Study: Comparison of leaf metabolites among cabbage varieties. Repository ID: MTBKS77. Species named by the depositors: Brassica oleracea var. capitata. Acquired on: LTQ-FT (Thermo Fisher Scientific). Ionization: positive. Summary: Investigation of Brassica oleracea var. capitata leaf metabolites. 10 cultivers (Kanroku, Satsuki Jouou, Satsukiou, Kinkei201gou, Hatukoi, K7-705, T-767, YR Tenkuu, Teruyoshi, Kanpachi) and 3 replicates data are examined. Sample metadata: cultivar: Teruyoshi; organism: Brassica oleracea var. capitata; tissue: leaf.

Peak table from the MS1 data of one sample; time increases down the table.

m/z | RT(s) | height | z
609.269 | 3242 | 1.7e4 | -
1060.682 | 3242 | 1.4e4 | -
257.147 | 3242 | 1.2e4 | -
1037.426 | 3242 | 1.1e4 | -
1139.695 | 3242 | 9.1e3 | -
1222.343 | 3242 | 8.4e3 | -
1220.348 | 3244 | 1.1e4 | -
842.620 | 3244 | 5.1e3 | -
1101.763 | 3244 | 4.4e3 | -
309.997 | 3245 | 3.2e4 | -
1218.776 | 3245 | 1.8e4 | -
1017.499 | 3245 | 1.0e4 | -
1296.366 | 3245 | 9.6e3 | -
608.268 | 3245 | 8.9e3 | -
1126.630 | 3245 | 7.8e3 | -
1100.714 | 3247 | 2.9e4 | -
811.402 | 3247 | 1.8e4 | -
584.473 | 3247 | 1.4e4 | -
667.606 | 3248 | 1.5e4 | -
810.939 | 3248 | 1.0e4 | -
237.187 | 3250 | 7.7e3 | -
1139.729 | 3250 | 6.7e3 | -
309.997 | 3252 | 2.7e4 | -
377.046 | 3252 | 1.5e4 | -
376.051 | 3252 | 8.8e3 | -
609.314 | 3255 | 6.6e3 | -
381.035 | 3257 | 4.1e4 | -
1139.574 | 3257 | 1.5e4 | -
540.447 | 3257 | 1.3e4 | -
1287.173 | 3257 | 1.1e4 | -
810.956 | 3257 | 8.4e3 | -
378.048 | 3257 | 7.0e3 | -
282.277 | 3258 | 1.8e4 | -
1385.393 | 3258 | 1.0e4 | -
236.168 | 3258 | 9.3e3 | -
704.209 | 3258 | 8.9e3 | -
888.581 | 3260 | 1.0e4 | -
726.344 | 3262 | 3.8e4 | -
587.467 | 3262 | 3.2e4 | -
1185.172 | 3262 | 2.0e4 | -
771.487 | 3262 | 1.5e4 | -
470.357 | 3262 | 1.4e4 | -
269.809 | 3262 | 1.2e4 | -
1139.618 | 3262 | 1.2e4 | -
772.505 | 3263 | 1.9e4 | -
787.476 | 3263 | 1.8e4 | -
866.598 | 3263 | 1.5e4 | -
377.050 | 3263 | 5.7e3 | -
766.508 | 3265 | 2.3e4 | 1
380.039 | 3265 | 1.8e4 | -
771.462 | 3265 | 6.6e3 | -
308.000 | 3267 | 3.7e4 | -
1357.794 | 3267 | 2.4e4 | 1
716.567 | 3267 | 2.4e4 | 1
766.532 | 3267 | 2.2e4 | 1
539.623 | 3267 | 1.4e4 | -
726.407 | 3267 | 7.6e3 | -
780.564 | 3269 | 1.4e4 | -
282.273 | 3269 | 1.1e4 | -
1101.769 | 3269 | 6.8e3 | -
1126.552 | 3270 | 6.2e3 | -
309.997 | 3272 | 2.6e4 | -
496.421 | 3272 | 1.1e4 | -
266.232 | 3274 | 1.5e4 | -
378.018 | 3274 | 1.3e4 | -
926.583 | 3274 | 1.0e4 | -
1296.365 | 3276 | 1.0e4 | -
236.168 | 3276 | 6.2e3 | -
1102.602 | 3276 | 6.1e3 | -
1123.824 | 3277 | 8.3e3 | -
379.048 | 3277 | 6.4e3 | -
452.395 | 3279 | 7.9e3 | -
1118.764 | 3283 | 8.7e3 | -
778.230 | 3283 | 8.4e3 | -
818.915 | 3284 | 8.5e3 | -
223.537 | 3284 | 6.7e3 | -
1148.327 | 3286 | 1.1e4 | -
1124.795 | 3286 | 1.0e4 | -
630.191 | 3286 | 9.9e3 | -
1384.400 | 3288 | 1.3e4 | -
1060.681 | 3288 | 1.2e4 | -
777.233 | 3288 | 1.1e4 | -
1017.494 | 3288 | 1.0e4 | -
1294.367 | 3288 | 6.9e3 | -
864.654 | 3290 | 2.0e4 | 1
376.021 | 3290 | 1.5e4 | -
539.627 | 3290 | 1.3e4 | -
1119.654 | 3290 | 1.1e4 | -
570.509 | 3290 | 1.0e4 | -
497.111 | 3290 | 8.7e3 | -
1221.349 | 3290 | 8.3e3 | -
810.456 | 3290 | 6.4e3 | -
1368.383 | 3291 | 1.8e4 | -
866.463 | 3291 | 8.9e3 | -
608.268 | 3293 | 1.0e4 | -
1139.729 | 3293 | 6.6e3 | -
1125.759 | 3295 | 1.6e4 | -
1107.678 | 3295 | 1.2e4 | -
1084.660 | 3295 | 4.4e3 | -
925.272 | 3296 | 8.2e3 | -
1029.519 | 3298 | 8.1e3 | -
378.018 | 3303 | 2.9e4 | -
469.353 | 3303 | 2.8e4 | -
539.615 | 3303 | 2.0e4 | -
545.944 | 3305 | 4.2e4 | -
810.957 | 3305 | 3.1e4 | 2
1123.720 | 3305 | 2.8e4 | 1
1080.222 | 3305 | 2.3e4 | 3
640.287 | 3305 | 2.2e4 | -
359.743 | 3305 | 1.8e4 | -
642.275 | 3305 | 1.4e4 | -
834.410 | 3307 | 2.9e4 | -
379.034 | 3307 | 2.8e4 | -
556.608 | 3307 | 2.7e4 | -
1495.762 | 3307 | 1.8e4 | -
551.330 | 3307 | 1.3e4 | -
818.372 | 3307 | 1.2e4 | -
810.477 | 3308 | 1.2e4 | 2
1101.557 | 3308 | 1.0e4 | -
608.271 | 3308 | 9.5e3 | -
235.186 | 3308 | 8.5e3 | -
1115.558 | 3310 | 3.8e4 | 1
570.827 | 3310 | 1.4e4 | -
1114.556 | 3313 | 4.0e4 | 2
309.985 | 3313 | 8.5e3 | -
1080.890 | 3315 | 2.8e4 | -
1116.060 | 3315 | 1.8e4 | -
1123.056 | 3315 | 9.1e3 | -
1102.785 | 3315 | 8.7e3 | -
818.868 | 3315 | 7.7e3 | -
1081.557 | 3316 | 1.5e4 | -
1114.980 | 3316 | 6.9e3 | 2
308.008 | 3318 | 2.1e4 | -
1361.718 | 3318 | 1.1e4 | -
1115.024 | 3318 | 7.5e3 | -
267.951 | 3319 | 3.7e4 | -
311.992 | 3319 | 2.8e4 | -
812.379 | 3319 | 4.2e3 | -
269.948 | 3321 | 1.1e4 | -
1118.655 | 3321 | 3.9e3 | -
312.999 | 3322 | 3.6e4 | -
309.986 | 3322 | 1.8e4 | -
534.937 | 3322 | 1.7e4 | -
313.992 | 3322 | 1.6e4 | -
811.342 | 3322 | 1.5e4 | -
608.275 | 3322 | 1.3e4 | -
1217.519 | 3322 | 1.1e4 | -
551.845 | 3322 | 7.5e3 | -
308.977 | 3322 | 6.1e3 | -
1362.217 | 3322 | 5.7e3 | -
1114.521 | 3322 | 4.3e3 | -
236.184 | 3328 | 4.1e4 | -
1103.744 | 3328 | 5.6e3 | -
311.992 | 3330 | 1.9e4 | -
818.436 | 3331 | 3.5e3 | -
810.340 | 3336 | 2.6e4 | -
312.998 | 3336 | 2.4e4 | -
307.989 | 3336 | 1.5e4 | -
269.948 | 3336 | 1.1e4 | -
309.986 | 3336 | 8.6e3 | -
381.036 | 3336 | 7.3e3 | -
810.476 | 3336 | 6.6e3 | -
306.980 | 3336 | 6.4e3 | -
535.272 | 3336 | 5.9e3 | -
642.275 | 3336 | 5.4e3 | -
1217.519 | 3336 | 5.2e3 | -
1217.472 | 3336 | 4.4e3 | -
811.941 | 3336 | 4.3e3 | -
611.300 | 3336 | 4.2e3 | -
626.345 | 3337 | 5.0e3 | -
1363.264 | 3337 | 3.7e3 | -
309.005 | 3339 | 4.2e4 | -
609.325 | 3339 | 3.3e3 | -
1125.545 | 3340 | 4.8e3 | -
1125.612 | 3340 | 4.4e3 | -
834.362 | 3340 | 3.2e3 | -
265.954 | 3344 | 3.3e4 | -
380.032 | 3345 | 1.8e4 | -
308.010 | 3345 | 4.5e3 | -
223.545 | 3345 | 4.1e3 | -
844.460 | 3345 | 3.8e3 | -
235.186 | 3345 | 3.4e3 | -
540.960 | 3348 | 2.3e3 | -
1126.548 | 3350 | 5.8e3 | -
378.027 | 3350 | 4.8e3 | -
819.369 | 3350 | 2.9e3 | -
1280.558 | 3351 | 4.2e3 | -
1123.794 | 3351 | 3.5e3 | -
380.038 | 3351 | 2.8e3 | -
269.948 | 3356 | 5.9e3 | -
1125.655 | 3356 | 4.2e3 | -
540.595 | 3357 | 2.4e3 | -
1495.769 | 3359 | 5.8e3 | -
1279.561 | 3359 | 3.2e3 | -
1124.722 | 3361 | 1.1e4 | 1
1102.561 | 3361 | 2.7e3 | -
613.277 | 3361 | 2.4e3 | -
1118.763 | 3361 | 2.3e3 | -
235.183 | 3365 | 2.3e4 | -
269.948 | 3365 | 1.0e4 | -
